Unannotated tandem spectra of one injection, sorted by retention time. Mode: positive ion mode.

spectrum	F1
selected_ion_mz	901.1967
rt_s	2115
# M/Z  norm. int.
248.8879  217
869.1888  430
870.1597  110
883.1736  1000
884.2944  251

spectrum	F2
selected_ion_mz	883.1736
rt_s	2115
# M/Z  norm. int.
216.8962  75
230.9552  202
248.9501  1000
319.2632  64
337.2651  395
338.3389  50
357.0663  80
435.1642  72
449.2233  64
529.0110  768
530.1718  78
571.2347  53
585.0767  592
586.1219  61
603.0980  149
653.2695  99

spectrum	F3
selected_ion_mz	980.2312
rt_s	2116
# M/Z  norm. int.
282.3231  102
541.4848  49
603.3071  74
621.1649  480
675.4507  75
679.3771  66
700.1993  115
707.1955  67
712.4819  73
732.7551  61
733.7343  49
770.8475  65
804.6767  57
847.5645  47
881.2690  61
906.4255  86
918.1440  115
961.1355  1000
962.2722  554
963.0523  190
963.8345  184
978.1608  479

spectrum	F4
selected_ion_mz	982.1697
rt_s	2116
# M/Z  norm. int.
643.1228  338
951.3792  51
965.1812  1000

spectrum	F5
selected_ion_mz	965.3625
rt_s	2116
# M/Z  norm. int.
230.9640  42
248.8528  291
585.1039  47
603.0252  144
621.0097  70
931.3054  203
932.4766  165
933.2455  387
934.2682  180
945.2842  408
946.4059  328
947.2314  1000
948.3057  376

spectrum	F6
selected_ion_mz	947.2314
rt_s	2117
# M/Z  norm. int.
216.8222  61
230.9963  144
248.8738  673
337.2505  67
343.3275  173
345.3377  134
399.1791  185
400.2222  90
401.2681  712
402.2210  121
435.1830  88
449.2377  77
529.1064  194
571.1155  56
585.1240  1000
586.1707  203
593.1101  90
603.0114  806
604.1046  205
649.1674  88
698.5039  52
699.4963  182

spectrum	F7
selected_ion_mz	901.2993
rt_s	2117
# M/Z  norm. int.
248.9381  228
869.2773  431
870.2429  136
883.2343  1000
884.2762  304

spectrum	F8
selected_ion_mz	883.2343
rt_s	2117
# M/Z  norm. int.
216.9657  78
230.9117  166
248.8253  1000
319.2618  82
337.2030  339
338.2537  62
357.1188  74
435.1434  56
449.1367  53
491.1125  42
528.9857  845
530.0952  105
585.0027  641
586.1669  132
603.0474  219
653.2186  78

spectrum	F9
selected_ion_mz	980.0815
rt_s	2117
# M/Z  norm. int.
621.0622  654
622.0633  263
707.0547  44
728.9998  76
730.1077  42
732.3759  54
774.5864  52
806.6472  41
833.7900  82
838.4904  72
868.5312  77
935.6081  85
943.1008  93
945.3770  60
959.5766  117
960.5847  626
961.2806  980
962.2408  1000
963.1506  332
977.2214  584
978.1770  207

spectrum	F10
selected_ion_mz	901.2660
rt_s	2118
# M/Z  norm. int.
248.8418  224
869.1719  461
870.2615  132
883.1182  1000
884.2310  320

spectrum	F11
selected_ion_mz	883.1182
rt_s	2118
# M/Z  norm. int.
216.8475  64
230.8336  186
248.9484  1000
319.0891  77
337.1520  387
338.3297  80
357.2590  63
435.0626  87
449.2394  102
529.0012  848
530.2132  117
585.1336  511
586.2512  83
603.0141  220
604.1956  47
653.0545  48

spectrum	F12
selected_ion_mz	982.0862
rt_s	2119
# M/Z  norm. int.
643.1005  492
815.3491  49
951.3724  69
963.1365  42
964.2385  146
965.2769  1000

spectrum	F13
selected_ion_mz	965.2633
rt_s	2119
# M/Z  norm. int.
230.8913  45
248.9557  288
585.1680  41
603.0963  129
621.1362  63
931.2225  225
932.4846  156
933.2893  414
934.3313  147
945.2064  421
946.2297  246
947.2563  1000
948.2169  322

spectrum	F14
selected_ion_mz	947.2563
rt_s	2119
# M/Z  norm. int.
217.0750  52
230.9455  143
248.9146  752
337.1640  116
341.2233  61
343.3284  149
345.2090  103
399.2513  298
400.3103  133
401.2490  529
435.0953  146
449.2287  75
529.2095  194
571.1915  108
585.1324  1000
586.0587  142
603.0399  876
604.0904  147
649.1802  83
697.5233  67
699.5059  117
741.1581  62

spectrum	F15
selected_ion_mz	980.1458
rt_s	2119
# M/Z  norm. int.
358.0514  48
523.5956  59
593.0276  52
621.0840  329
622.0229  104
630.3481  113
702.0893  50
707.2462  201
712.7656  110
714.4103  168
733.7856  74
904.1733  50
917.3564  48
945.8583  51
947.2303  129
949.4963  108
959.9031  280
961.1618  1000
962.1302  245
963.3619  51
977.3723  667
978.2883  125

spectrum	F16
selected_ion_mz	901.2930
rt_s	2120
# M/Z  norm. int.
248.8613  213
869.2759  442
870.3147  140
883.2351  1000
884.1821  313

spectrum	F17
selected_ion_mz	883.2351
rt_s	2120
# M/Z  norm. int.
216.9674  77
230.8911  180
248.8858  1000
319.2486  54
337.2754  344
338.1779  46
357.0635  70
449.2264  57
529.1021  870
530.1688  123
571.3530  42
585.1594  548
586.0989  77
603.1048  194
653.2729  57

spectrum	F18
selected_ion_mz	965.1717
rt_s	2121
# M/Z  norm. int.
248.9863  166
603.1315  71
621.1304  42
932.5784  42
933.2416  390
947.1878  1000

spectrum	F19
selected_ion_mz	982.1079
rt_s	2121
# M/Z  norm. int.
270.9851  62
641.0285  47
643.2337  848
735.4031  78
815.3227  74
951.2599  71
963.4941  100
964.3801  305
965.2292  1000

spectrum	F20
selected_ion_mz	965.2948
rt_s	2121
# M/Z  norm. int.
230.9210  49
248.8499  356
585.1760  52
603.0051  149
621.0975  73
797.3716  54
931.2717  283
932.3357  174
933.2076  484
934.2697  163
945.2905  644
946.3879  420
947.1949  1000
948.2458  336

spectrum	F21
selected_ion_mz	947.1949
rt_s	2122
# M/Z  norm. int.
230.9716  176
248.9298  753
304.9417  73
337.1089  133
343.3039  155
345.2362  123
399.2756  356
400.2621  76
401.2526  636
402.2357  91
435.0567  140
449.0923  101
528.9748  166
571.0796  88
585.0620  1000
586.1409  270
603.0043  921
604.0167  160
649.1369  123
697.4114  114
699.4835  127
727.1644  78

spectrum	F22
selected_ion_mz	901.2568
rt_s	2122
# M/Z  norm. int.
248.8729  214
869.2372  424
870.2327  105
883.2034  1000
884.1468  239

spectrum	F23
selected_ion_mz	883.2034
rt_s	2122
# M/Z  norm. int.
216.8513  74
230.8161  129
248.8481  1000
319.0855  99
337.2388  326
338.3422  76
357.0268  82
435.1929  62
449.1674  77
528.9551  791
529.9566  99
585.0419  530
586.1399  89
603.0889  190
653.2067  45

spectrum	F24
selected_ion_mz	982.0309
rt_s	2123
# M/Z  norm. int.
270.8559  83
362.9219  40
621.1368  52
641.0960  49
643.1028  1000
735.4208  56
815.2645  110
871.3088  51
951.3405  88
963.0850  183
964.2425  429
965.2286  761

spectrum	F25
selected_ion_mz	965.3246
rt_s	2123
# M/Z  norm. int.
230.9043  46
248.9929  360
585.2044  67
603.0662  163
621.0464  101
931.1823  327
932.3925  246
933.3271  430
934.3120  158
945.1680  630
946.4007  512
947.3049  1000
948.2432  365

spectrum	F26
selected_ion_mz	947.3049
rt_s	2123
# M/Z  norm. int.
216.9629  72
230.9460  148
248.8945  719
337.1251  68
343.2105  158
345.1906  106
399.1987  292
400.2592  79
401.2734  433
402.2321  70
435.1337  124
449.1446  82
529.0362  171
571.0108  99
585.0317  1000
586.1485  184
603.0374  868
604.1653  113
649.1267  80
697.3831  95
699.4669  111
741.2026  105

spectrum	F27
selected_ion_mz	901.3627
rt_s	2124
# M/Z  norm. int.
248.9776  236
869.1999  460
870.1821  134
883.1589  1000
884.1520  303

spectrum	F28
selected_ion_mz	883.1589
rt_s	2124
# M/Z  norm. int.
216.7875  48
230.9551  151
248.8834  1000
319.1520  70
337.2261  399
357.1001  101
435.2333  52
449.1907  70
491.1320  42
529.0602  922
530.1003  155
571.1350  60
585.0202  518
586.2115  95
603.0240  180
604.1212  42
653.1688  47

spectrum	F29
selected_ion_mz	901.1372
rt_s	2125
# M/Z  norm. int.
248.9362  198
869.2197  445
883.1968  1000

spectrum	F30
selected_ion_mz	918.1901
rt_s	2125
# M/Z  norm. int.
208.2499  163
427.2964  84
535.6074  201
564.6014  111
592.4367  50
596.2895  198
621.1276  49
635.7150  62
639.6197  63
643.0341  370
697.0426  49
754.5837  73
773.3373  210
865.5202  130
880.7200  67
881.6486  339
884.4183  101
898.2460  87
899.1915  1000
900.3266  268
901.4338  146
908.5163  126

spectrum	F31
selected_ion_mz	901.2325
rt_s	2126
# M/Z  norm. int.
248.8984  212
869.1843  411
870.2902  104
883.1584  1000
884.2247  237

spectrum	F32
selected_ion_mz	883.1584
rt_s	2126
# M/Z  norm. int.
216.9247  62
230.7964  151
248.8235  1000
319.1060  70
337.1624  425
435.1236  44
449.1638  60
528.9720  797
530.0930  99
571.0323  42
585.0760  496
585.9848  86
602.9919  166
653.2233  75

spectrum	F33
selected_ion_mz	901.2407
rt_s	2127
# M/Z  norm. int.
248.9427  221
869.2670  422
870.1998  82
883.2431  1000
884.1873  158

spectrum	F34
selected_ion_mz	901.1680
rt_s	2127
# M/Z  norm. int.
248.8394  173
869.1675  468
883.1413  1000

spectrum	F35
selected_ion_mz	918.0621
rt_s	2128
# M/Z  norm. int.
248.9376  145
254.1762  132
368.2656  132
392.0615  267
479.1536  133
601.1359  199
633.3679  118
640.1451  212
641.2446  86
723.4338  177
776.3713  166
818.2448  159
820.6444  92
839.9877  450
844.6424  230
862.7439  167
870.1179  319
883.4910  402
885.1262  147
898.3386  491
899.3161  1000
900.4412  553

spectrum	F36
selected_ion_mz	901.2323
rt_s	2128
# M/Z  norm. int.
248.8915  227
869.2342  428
870.2148  115
883.1523  1000
884.2327  261

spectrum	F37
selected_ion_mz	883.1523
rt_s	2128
# M/Z  norm. int.
216.9888  69
230.9457  144
248.8948  1000
319.2720  71
337.2689  312
338.2037  56
357.2197  54
435.1082  48
449.2095  83
529.0506  882
530.1221  96
585.1160  572
586.1476  73
603.0611  243
653.1362  42

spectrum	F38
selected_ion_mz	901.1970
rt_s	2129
# M/Z  norm. int.
248.9798  197
869.2141  427
870.3410  81
883.1581  1000
884.2513  189

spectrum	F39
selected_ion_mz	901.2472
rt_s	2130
# M/Z  norm. int.
248.9872  206
869.2469  527
883.2062  1000

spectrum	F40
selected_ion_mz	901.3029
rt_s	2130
# M/Z  norm. int.
248.8572  225
869.3086  441
870.2847  129
883.2637  1000
884.2097  289

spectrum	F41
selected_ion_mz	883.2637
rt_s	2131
# M/Z  norm. int.
216.9725  55
230.8933  182
248.8303  1000
319.3075  84
337.1823  416
339.1757  55
355.0385  46
357.3414  76
435.1455  60
449.1018  77
529.0576  938
530.0327  132
570.9505  43
585.1526  609
586.2418  50
603.0859  270
604.0984  48
653.1957  70

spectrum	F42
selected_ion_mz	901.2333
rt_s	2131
# M/Z  norm. int.
248.9321  207
869.2434  392
870.2424  94
883.2665  1000
884.3220  145

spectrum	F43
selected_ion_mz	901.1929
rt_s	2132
# M/Z  norm. int.
248.9661  187
869.1868  430
883.2289  1000

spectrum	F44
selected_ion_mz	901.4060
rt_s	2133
# M/Z  norm. int.
248.8739  226
869.1565  438
870.3379  136
883.0962  1000
884.1922  328

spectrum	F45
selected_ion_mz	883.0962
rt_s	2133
# M/Z  norm. int.
216.9814  77
230.9490  182
248.9318  1000
319.3103  90
337.1660  371
338.1403  59
357.2224  102
435.1177  80
449.1767  92
491.3208  47
529.0526  835
530.1913  116
585.1187  546
586.1577  87
603.1175  280
653.3474  70

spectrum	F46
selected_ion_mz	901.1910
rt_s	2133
# M/Z  norm. int.
248.8935  186
869.2029  448
883.2190  1000

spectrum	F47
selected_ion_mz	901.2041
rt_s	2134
# M/Z  norm. int.
248.9463  229
869.1564  455
870.2998  121
883.1298  1000
884.1743  298

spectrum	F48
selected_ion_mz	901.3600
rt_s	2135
# M/Z  norm. int.
248.8517  224
869.2476  419
870.3169  127
883.2207  1000
884.1412  321

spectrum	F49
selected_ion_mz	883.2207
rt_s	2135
# M/Z  norm. int.
216.8948  81
230.8455  144
248.8699  971
319.2004  113
337.1802  331
338.2512  78
357.1005  51
449.2304  62
528.9899  1000
530.0883  117
584.9913  493
586.1843  91
603.0357  222
604.1340  45
653.1583  48

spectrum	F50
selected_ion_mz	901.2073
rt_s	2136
# M/Z  norm. int.
248.8155  196
869.2222  446
870.2372  79
883.2148  1000
884.2424  219

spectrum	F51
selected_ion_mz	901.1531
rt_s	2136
# M/Z  norm. int.
248.8971  187
869.2442  453
883.2143  1000

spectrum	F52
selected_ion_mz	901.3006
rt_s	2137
# M/Z  norm. int.
248.8405  222
869.2955  428
870.2082  118
883.2302  1000
884.1786  285

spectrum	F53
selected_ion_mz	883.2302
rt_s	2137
# M/Z  norm. int.
216.8817  42
230.8993  190
248.8759  1000
319.2866  86
337.1600  312
356.9307  96
435.2057  47
449.1511  81
528.9905  938
530.1614  93
585.0914  464
586.2023  120
603.0987  168
604.1054  50
653.1891  79

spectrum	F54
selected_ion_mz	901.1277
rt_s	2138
# M/Z  norm. int.
248.9901  185
869.1929  454
883.1289  1000

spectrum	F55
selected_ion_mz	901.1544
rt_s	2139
# M/Z  norm. int.
248.9386  218
869.2122  402
870.2373  119
883.2040  1000
884.2576  240

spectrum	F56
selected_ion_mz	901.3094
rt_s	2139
# M/Z  norm. int.
248.8782  213
869.2542  405
870.2996  122
883.2499  1000
884.2267  257

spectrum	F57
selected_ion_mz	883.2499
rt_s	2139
# M/Z  norm. int.
230.9117  174
248.9011  1000
319.2316  68
337.1955  417
357.0645  82
435.2274  56
449.1506  74
529.0582  719
530.2111  130
585.1227  578
586.2308  70
603.0778  248
653.1125  60

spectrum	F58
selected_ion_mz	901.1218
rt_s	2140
# M/Z  norm. int.
248.9412  211
869.3185  439
883.1851  1000

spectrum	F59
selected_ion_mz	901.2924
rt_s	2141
# M/Z  norm. int.
248.9114  230
869.2805  443
870.3676  123
883.2337  1000
884.3017  334

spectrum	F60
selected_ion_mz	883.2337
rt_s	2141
# M/Z  norm. int.
216.7774  65
230.9051  125
248.8234  1000
319.2451  96
337.1898  337
357.1403  66
435.1397  77
449.0654  57
491.0952  46
529.0423  725
530.1266  128
571.0783  41
585.0784  506
586.0690  109
603.0515  227
653.0953  80

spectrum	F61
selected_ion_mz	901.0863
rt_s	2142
# M/Z  norm. int.
248.9718  201
869.2769  451
870.3482  65
883.2131  1000
884.2539  168

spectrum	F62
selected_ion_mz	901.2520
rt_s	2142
# M/Z  norm. int.
248.8674  202
869.2971  426
883.2160  1000

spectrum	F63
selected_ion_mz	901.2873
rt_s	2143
# M/Z  norm. int.
248.8826  211
869.2121  400
870.2204  103
883.2061  1000
884.1499  258

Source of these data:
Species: Natranaeroarchaeum aerophilus
MS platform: LTQ XL
Sample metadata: setting: hypersaline lake isolate; material: archaeal biomass lipid extract
Data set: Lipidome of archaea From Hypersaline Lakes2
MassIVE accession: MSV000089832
